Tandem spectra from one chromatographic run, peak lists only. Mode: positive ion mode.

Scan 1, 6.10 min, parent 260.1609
146.060   10
147.066   11
158.058   5
175.063   54
176.072   5
186.071   5
188.065   11
202.080   6
207.054   4
260.165   100

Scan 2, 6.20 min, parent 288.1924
146.059   15
175.062   39
176.064   15
186.055   37
188.066   23
189.072   7
198.093   7
202.080   9
286.178   61
288.196   100

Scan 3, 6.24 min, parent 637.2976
147.120   25
149.023   11
337.026   34
351.320   11
393.091   34
394.084   12
469.102   13
525.179   26
581.237   100
582.245   27

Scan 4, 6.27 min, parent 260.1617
118.064   12
146.059   27
147.066   24
162.052   13
175.060   100
176.066   20
186.058   25
188.060   22
214.120   12
258.139   12

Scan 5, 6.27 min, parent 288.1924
146.059   5
160.075   6
162.055   8
175.062   33
176.069   7
186.055   31
187.074   6
188.067   12
286.181   38
288.195   100

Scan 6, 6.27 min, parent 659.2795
130.088   72
213.114   69
278.113   74
323.186   77
330.179   79
338.020   69
340.281   85
391.159   69
403.266   72
656.529   100

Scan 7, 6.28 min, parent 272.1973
120.039   9
159.064   21
172.075   13
173.075   8
184.076   26
185.082   12
186.086   13
199.119   9
270.189   27
272.201   100

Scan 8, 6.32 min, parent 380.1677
162.057   48
172.071   97
173.079   60
185.079   100
198.082   36
204.138   38
280.243   34
289.018   47
325.206   47
338.219   47

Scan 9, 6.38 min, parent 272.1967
159.068   68
160.075   11
172.073   12
173.080   19
175.064   12
176.060   9
186.085   15
187.069   9
270.183   52
272.199   100

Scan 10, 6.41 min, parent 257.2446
136.088   12
146.057   10
147.071   17
159.062   12
163.130   16
174.053   14
175.064   100
184.075   15
186.058   22
198.091   19

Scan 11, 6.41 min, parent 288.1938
146.059   14
159.067   19
174.049   11
175.062   93
186.056   58
188.067   19
202.080   11
272.204   13
273.207   12
286.180   100

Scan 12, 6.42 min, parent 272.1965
130.059   12
159.068   100
160.072   17
172.077   37
173.079   33
175.064   12
184.076   51
185.076   49
228.128   15
270.182   42

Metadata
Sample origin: Pseudomonas aeruginosa
MS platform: microTOF LC
Preparation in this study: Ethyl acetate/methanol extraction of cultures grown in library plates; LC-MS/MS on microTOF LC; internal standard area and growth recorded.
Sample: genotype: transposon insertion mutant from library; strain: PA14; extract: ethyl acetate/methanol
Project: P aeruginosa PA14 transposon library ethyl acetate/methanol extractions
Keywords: proteomics
